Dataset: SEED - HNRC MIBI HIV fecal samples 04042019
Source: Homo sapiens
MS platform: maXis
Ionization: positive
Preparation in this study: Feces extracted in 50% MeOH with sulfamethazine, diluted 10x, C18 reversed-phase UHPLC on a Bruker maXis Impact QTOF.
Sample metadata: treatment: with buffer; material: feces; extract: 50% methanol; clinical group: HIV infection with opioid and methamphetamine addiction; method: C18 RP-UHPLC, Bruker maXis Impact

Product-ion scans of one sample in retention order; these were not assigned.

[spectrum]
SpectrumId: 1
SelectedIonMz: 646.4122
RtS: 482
# m/z,Relative
646.413,999
133.087,36
89.063,18
525.296,11
213.095,10
611.378,9
171.068,8
239.109,8
437.247,8
519.294,7
612.385,6

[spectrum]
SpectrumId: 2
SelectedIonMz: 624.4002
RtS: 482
# m/z,Relative
622.043,999
624.399,119
540.018,110
478.002,43
558.029,39
393.981,26
476.006,26
455.999,21
413.985,19
415.982,18
541.020,14
331.961,12
351.967,11

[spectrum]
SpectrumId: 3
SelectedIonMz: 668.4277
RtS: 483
# m/z,Relative
668.423,999
624.899,74
624.401,60
133.090,60
243.126,38
625.408,27
177.118,26
128.959,24

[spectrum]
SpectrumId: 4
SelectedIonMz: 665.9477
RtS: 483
# m/z,Relative
624.410,999
624.904,860
133.089,575
89.061,463
277.218,370
622.046,366
625.399,363
437.241,355
625.916,343

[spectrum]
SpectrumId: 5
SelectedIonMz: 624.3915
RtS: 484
# m/z,Relative
622.034,999
540.011,120
624.389,115
477.994,49
558.021,46
476.000,32
393.974,27
455.990,25
413.981,23
415.976,18
351.965,15
541.013,15
331.959,13

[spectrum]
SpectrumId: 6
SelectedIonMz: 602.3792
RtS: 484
# m/z,Relative
602.376,999
133.088,15
213.094,12
599.361,12
239.110,9
89.059,9
599.857,8
600.373,8
240.854,7

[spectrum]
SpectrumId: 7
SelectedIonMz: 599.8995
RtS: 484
# m/z,Relative
133.086,999
239.108,495
177.114,428
89.061,282
144.078,262
243.119,250
222.095,242
305.162,227

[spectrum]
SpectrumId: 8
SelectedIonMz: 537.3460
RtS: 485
# m/z,Relative
537.344,999
497.277,42
128.952,32

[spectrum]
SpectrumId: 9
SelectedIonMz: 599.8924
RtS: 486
# m/z,Relative
133.085,999
128.953,340

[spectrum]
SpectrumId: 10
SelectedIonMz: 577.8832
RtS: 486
# m/z,Relative
133.086,999
233.186,724
519.258,618
277.217,497
177.110,334

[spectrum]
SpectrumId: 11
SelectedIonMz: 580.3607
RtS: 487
# m/z,Relative
580.359,999
128.952,59
133.088,26

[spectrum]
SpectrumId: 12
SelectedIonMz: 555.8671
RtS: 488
# m/z,Relative
133.087,999
89.058,748
239.101,638

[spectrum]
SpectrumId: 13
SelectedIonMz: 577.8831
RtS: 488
# m/z,Relative
128.953,999
277.217,870
165.093,812
133.085,586
175.112,541
305.157,490

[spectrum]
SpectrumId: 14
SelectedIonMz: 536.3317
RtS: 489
# m/z,Relative
536.331,999
497.277,40
533.337,24
133.100,22

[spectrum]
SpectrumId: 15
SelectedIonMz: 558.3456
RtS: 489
# m/z,Relative
558.346,999
128.953,59
87.047,47

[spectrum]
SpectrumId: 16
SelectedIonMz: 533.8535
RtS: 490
# m/z,Relative
133.084,999
89.061,923
282.277,823
127.030,648

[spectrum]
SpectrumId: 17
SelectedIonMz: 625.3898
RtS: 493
# m/z,Relative
622.029,999
623.031,255
540.006,115
625.393,55
558.018,37
477.990,36
475.993,28
541.010,26
393.970,25
455.986,22
413.977,17
415.974,16
351.959,13
331.954,12

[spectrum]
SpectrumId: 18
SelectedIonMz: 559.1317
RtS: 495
# m/z,Relative
559.131,999
357.073,131
223.064,109
225.062,100
268.997,86
287.004,60
281.054,56
355.067,50
356.071,42
224.067,41
283.054,40
207.033,38
301.212,36
557.339,33
301.056,33
226.042,30
288.010,30
299.066,28

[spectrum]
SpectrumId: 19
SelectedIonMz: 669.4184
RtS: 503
# m/z,Relative
669.420,999
668.410,31
668.914,30

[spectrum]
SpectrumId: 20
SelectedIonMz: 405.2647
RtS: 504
# m/z,Relative
405.261,999
360.321,147
339.223,83
321.218,66
361.328,62

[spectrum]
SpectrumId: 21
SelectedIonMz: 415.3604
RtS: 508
# m/z,Relative
151.076,999
152.078,186
191.106,158
205.123,86
123.082,83
177.090,71
192.110,63
176.082,44

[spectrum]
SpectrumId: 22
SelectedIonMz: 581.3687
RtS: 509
# m/z,Relative
581.370,999
558.010,29
579.335,29

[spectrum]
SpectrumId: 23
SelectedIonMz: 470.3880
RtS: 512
# m/z,Relative
90.055,999
270.209,485
163.149,181
201.188,114
91.058,88
271.213,52
181.160,49
80.947,47
132.987,43

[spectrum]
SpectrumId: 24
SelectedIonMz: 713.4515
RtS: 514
# m/z,Relative
713.449,999
711.436,266
711.938,219
711.521,141
144.075,56
158.081,53

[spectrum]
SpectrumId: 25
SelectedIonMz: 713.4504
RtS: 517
# m/z,Relative
713.451,999
711.445,143
711.521,123
306.285,121
514.359,80
128.954,80
133.087,70
619.430,52

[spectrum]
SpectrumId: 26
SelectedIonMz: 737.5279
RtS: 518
# m/z,Relative
737.526,999
133.089,39
117.091,30
623.373,29
734.447,25
734.952,25
277.218,19
735.507,18
624.357,18

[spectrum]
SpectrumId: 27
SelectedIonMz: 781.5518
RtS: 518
# m/z,Relative
781.552,999
188.105,43
133.086,35
89.059,32
128.955,32
778.489,32
177.117,28
157.105,26

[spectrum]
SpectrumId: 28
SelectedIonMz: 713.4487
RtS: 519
# m/z,Relative
713.451,999
711.449,130
694.578,78
177.115,65
711.515,57
603.416,42

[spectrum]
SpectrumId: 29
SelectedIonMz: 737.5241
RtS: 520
# m/z,Relative
737.525,999
133.087,32
734.951,27
175.131,26

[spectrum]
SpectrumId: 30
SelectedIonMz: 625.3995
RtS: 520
# m/z,Relative
622.036,999
623.038,237
540.012,119
625.400,58
477.996,52
558.025,41
393.975,29
475.999,24
541.016,21
413.982,21
415.978,20
455.991,20
331.958,13
351.964,13
559.027,10
478.999,10

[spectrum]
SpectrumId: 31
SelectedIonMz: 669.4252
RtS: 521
# m/z,Relative
669.427,999
667.425,134
177.110,35
667.487,29
277.221,28

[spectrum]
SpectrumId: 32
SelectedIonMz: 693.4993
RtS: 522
# m/z,Relative
693.499,999
133.088,39
277.221,35
690.938,28
686.843,21

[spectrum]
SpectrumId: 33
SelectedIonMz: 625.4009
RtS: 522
# m/z,Relative
622.036,999
623.039,230
540.012,136
625.402,80
477.996,54
558.024,42
475.999,30
393.976,28
455.994,27
541.017,25
415.979,18
413.982,17
331.961,17
351.965,15
623.403,11

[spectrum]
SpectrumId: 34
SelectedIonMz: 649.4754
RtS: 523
# m/z,Relative
649.474,999
646.916,130
647.405,98
646.412,77
226.958,34

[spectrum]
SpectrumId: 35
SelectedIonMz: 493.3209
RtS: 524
# m/z,Relative
493.320,999
292.194,95
128.954,47
293.205,35

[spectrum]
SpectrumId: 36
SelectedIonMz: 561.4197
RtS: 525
# m/z,Relative
561.420,999
559.150,38
89.059,28
558.357,26
128.952,23
195.137,23
559.512,22
559.852,20

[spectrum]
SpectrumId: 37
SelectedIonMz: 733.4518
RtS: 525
# m/z,Relative
733.452,999
730.485,88
730.994,82
731.489,43
415.311,40
414.302,39
233.193,35
277.220,33
311.186,32
131.074,22
303.246,22
408.214,20
89.061,19
184.892,19
133.090,17

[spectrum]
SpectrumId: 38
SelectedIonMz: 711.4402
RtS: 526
# m/z,Relative
711.440,999
708.475,69
708.973,63
233.196,41
311.186,33
709.472,31
277.219,23
234.196,20
495.276,18
271.156,17
121.068,16
355.213,15
289.174,15
165.090,15
377.227,14
333.206,14
363.183,14
278.222,13

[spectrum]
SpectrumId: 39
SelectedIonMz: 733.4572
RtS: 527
# m/z,Relative
733.451,999
730.487,331
730.994,277
731.493,99
233.198,80
89.061,74
133.087,71
407.209,52
703.433,52
377.230,51
184.076,46

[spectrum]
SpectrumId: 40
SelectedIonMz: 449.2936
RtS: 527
# m/z,Relative
449.294,999
165.092,127
80.948,61
184.888,46

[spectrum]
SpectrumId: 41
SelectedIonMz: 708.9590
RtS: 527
# m/z,Relative
233.193,999
311.193,836
177.113,818
277.220,773
333.203,683
531.255,665
133.088,624
121.069,579
165.092,520
355.218,520
147.083,466
681.931,461
341.201,393
532.270,366
639.371,366

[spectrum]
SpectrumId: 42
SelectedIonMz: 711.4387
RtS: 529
# m/z,Relative
711.441,999
708.968,103
708.473,94
681.942,59
367.319,52
667.412,49
667.919,44
668.410,40
709.459,40
277.218,40
121.065,39
675.902,35
133.088,35
184.894,35
179.099,35
259.205,33
674.907,32

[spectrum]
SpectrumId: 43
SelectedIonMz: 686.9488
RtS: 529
# m/z,Relative
686.957,999
233.194,832
277.219,751
165.091,534
311.189,491
377.230,415
133.089,306
685.448,258
333.202,235
451.234,228
633.167,225
131.074,220
685.396,218
495.271,213
597.305,195

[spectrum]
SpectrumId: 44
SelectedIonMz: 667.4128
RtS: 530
# m/z,Relative
667.413,999
664.444,46
664.940,33
277.220,29
665.446,28
311.186,22
233.194,21
165.095,17
333.201,15
234.196,13
377.229,13
451.237,10
355.211,10
184.889,9
289.177,9
89.061,9
495.267,9
333.703,9

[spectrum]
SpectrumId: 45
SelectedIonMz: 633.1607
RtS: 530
# m/z,Relative
633.160,999
357.074,212
356.076,121
630.374,118
355.075,107
630.870,96
223.066,94
282.059,63
225.064,52
299.070,51
269.002,49
224.068,49
301.067,49
358.074,48
300.064,42
287.017,42
373.104,38
281.058,37

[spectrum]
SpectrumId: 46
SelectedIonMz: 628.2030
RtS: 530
# m/z,Relative
355.075,999
625.401,921
626.406,427
223.068,385
281.055,319
356.077,314
299.067,240
267.002,234
285.016,193
357.073,166
371.107,161
225.047,160
341.023,154
147.068,107
283.053,105
282.060,101
372.105,88
359.032,82

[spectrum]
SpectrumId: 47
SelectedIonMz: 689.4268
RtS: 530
# m/z,Relative
689.430,999
686.461,130
686.964,101
645.392,76
659.420,64
645.902,62
121.065,58
146.093,58
646.405,55
637.382,52

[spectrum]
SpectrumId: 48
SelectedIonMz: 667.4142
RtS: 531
# m/z,Relative
667.411,999
277.221,62
333.202,54
233.194,48
664.455,37
133.088,28
121.066,21
165.096,19
637.409,19
289.173,19
341.016,18
273.140,17
451.233,17
476.782,17
184.892,17
311.192,16

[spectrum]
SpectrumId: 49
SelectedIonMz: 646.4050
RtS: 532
# m/z,Relative
646.402,999
233.194,62
642.942,48
89.060,42
452.242,42
121.067,40
165.094,35
355.216,34
277.223,27
643.437,27
363.184,24
451.239,22
643.942,21
615.390,20
333.197,20

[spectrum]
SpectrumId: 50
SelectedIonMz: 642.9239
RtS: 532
# m/z,Relative
233.197,999
277.222,957
121.066,661
333.200,468
147.081,406
495.261,399
407.210,331
234.198,326
451.241,300
89.058,262
355.215,256
615.391,234
641.372,232
377.227,223
311.188,203
289.177,183
303.238,174
87.044,172

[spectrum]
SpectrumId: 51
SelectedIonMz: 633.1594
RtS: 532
# m/z,Relative
633.158,999
630.387,183
357.075,156
630.878,143
277.219,106
233.190,102
355.079,99
301.064,89
184.893,82
283.054,78
451.241,70
358.069,66
165.091,63
356.076,63
225.057,61
133.088,60
281.055,59
121.064,57

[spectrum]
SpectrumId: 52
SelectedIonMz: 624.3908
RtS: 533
# m/z,Relative
622.038,999
540.014,136
624.389,79
477.996,47
558.025,46
476.002,31
455.995,28
393.978,27
413.984,19
541.016,19
415.978,18
331.958,15
351.966,12

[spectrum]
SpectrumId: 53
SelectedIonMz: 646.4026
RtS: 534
# m/z,Relative
646.403,999
277.219,168
615.396,128
643.436,128
644.019,103
233.192,99
347.799,84
184.890,81

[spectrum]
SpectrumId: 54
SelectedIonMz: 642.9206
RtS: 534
# m/z,Relative
601.374,999
639.409,753
233.198,737
640.412,672
601.876,647
392.314,631

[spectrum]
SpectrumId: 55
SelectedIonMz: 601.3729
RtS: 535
# m/z,Relative
601.373,999
233.195,18
121.068,13
545.313,12
598.408,11
149.098,10
277.218,9
451.251,9
234.196,8
165.094,8
147.083,8
311.188,8
407.210,8
553.280,7
598.913,7
599.407,6
463.289,5
507.296,5

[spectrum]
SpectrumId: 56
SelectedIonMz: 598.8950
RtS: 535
# m/z,Relative
121.067,999
233.193,942
277.221,497
311.185,340
311.693,308
209.121,274
165.093,265
509.241,260
355.219,225
451.240,214
289.178,210
133.089,196
147.081,177
598.900,173
545.313,166
163.113,161
111.041,159
495.259,154

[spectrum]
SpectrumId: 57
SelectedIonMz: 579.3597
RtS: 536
# m/z,Relative
579.359,999
233.193,33
277.221,16
89.061,12
121.066,11
133.087,9
165.094,8
576.897,8
147.083,7
451.242,7
577.395,6
149.098,6
234.195,6
576.404,6
135.082,5

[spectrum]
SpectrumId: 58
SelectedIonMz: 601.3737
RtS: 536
# m/z,Relative
601.373,999
121.064,27
599.445,24
233.194,19
451.227,19
598.404,17
598.469,17
277.220,16
509.239,14
165.091,14

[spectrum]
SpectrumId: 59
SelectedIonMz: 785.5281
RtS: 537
# m/z,Relative
785.530,999
502.268,23
184.078,23
89.060,17
216.929,15
714.436,14
204.091,13

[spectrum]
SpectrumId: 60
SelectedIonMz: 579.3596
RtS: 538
# m/z,Relative
579.359,999
233.195,58
277.222,27
121.067,21
451.236,18
147.082,14
89.062,12
122.070,11
315.190,11
559.409,10

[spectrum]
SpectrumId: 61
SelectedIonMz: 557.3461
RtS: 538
# m/z,Relative
557.345,999
277.224,13
165.093,12
463.281,10
121.066,9
80.949,8
421.181,7
502.279,7
147.083,6
233.197,6
149.094,6
363.187,6
419.243,6
155.067,6
552.348,6

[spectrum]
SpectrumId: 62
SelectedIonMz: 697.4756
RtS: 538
# m/z,Relative
697.475,999
284.816,14
694.445,7

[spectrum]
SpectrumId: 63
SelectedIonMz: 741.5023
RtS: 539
# m/z,Relative
741.502,999
599.438,70
600.437,41
306.282,24

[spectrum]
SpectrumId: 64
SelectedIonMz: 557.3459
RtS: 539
# m/z,Relative
557.345,999
121.068,27
233.189,17
374.255,15
236.243,14
355.075,13
173.133,12
387.259,12

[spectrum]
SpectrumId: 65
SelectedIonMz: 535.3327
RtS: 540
# m/z,Relative
535.331,999
184.891,26
282.284,21
283.291,17
233.193,17
121.066,15
284.820,13
463.275,13
133.086,13
533.398,12
163.080,11
165.092,11

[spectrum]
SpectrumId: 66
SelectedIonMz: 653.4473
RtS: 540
# m/z,Relative
653.448,999
184.891,19
377.201,18
619.445,14
80.950,13

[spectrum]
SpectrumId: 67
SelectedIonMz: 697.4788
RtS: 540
# m/z,Relative
697.480,999
184.892,47
661.449,45
306.288,42

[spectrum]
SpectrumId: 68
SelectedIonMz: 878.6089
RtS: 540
# m/z,Relative
878.612,999
177.117,27
875.579,19
874.594,19
255.223,16
536.511,15

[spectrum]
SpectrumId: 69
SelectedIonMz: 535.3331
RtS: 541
# m/z,Relative
535.333,999
495.308,153
282.283,79
184.892,42
496.312,40
497.326,29
299.308,21
165.096,21
107.089,19
346.793,18
226.955,18
242.858,18

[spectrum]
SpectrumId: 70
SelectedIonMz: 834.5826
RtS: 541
# m/z,Relative
834.583,999
254.213,15
830.564,9
831.569,6
255.218,6
813.604,6
832.564,6

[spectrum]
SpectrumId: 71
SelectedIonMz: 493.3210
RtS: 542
# m/z,Relative
493.322,999
421.343,100
184.890,53
155.071,37
361.195,28

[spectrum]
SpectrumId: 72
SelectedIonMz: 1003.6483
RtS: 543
# m/z,Relative
1003.649,999
177.118,22

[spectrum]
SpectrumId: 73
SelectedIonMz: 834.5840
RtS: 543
# m/z,Relative
834.582,999
361.242,31

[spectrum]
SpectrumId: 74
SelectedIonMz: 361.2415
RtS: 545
# m/z,Relative
361.241,999
184.891,171
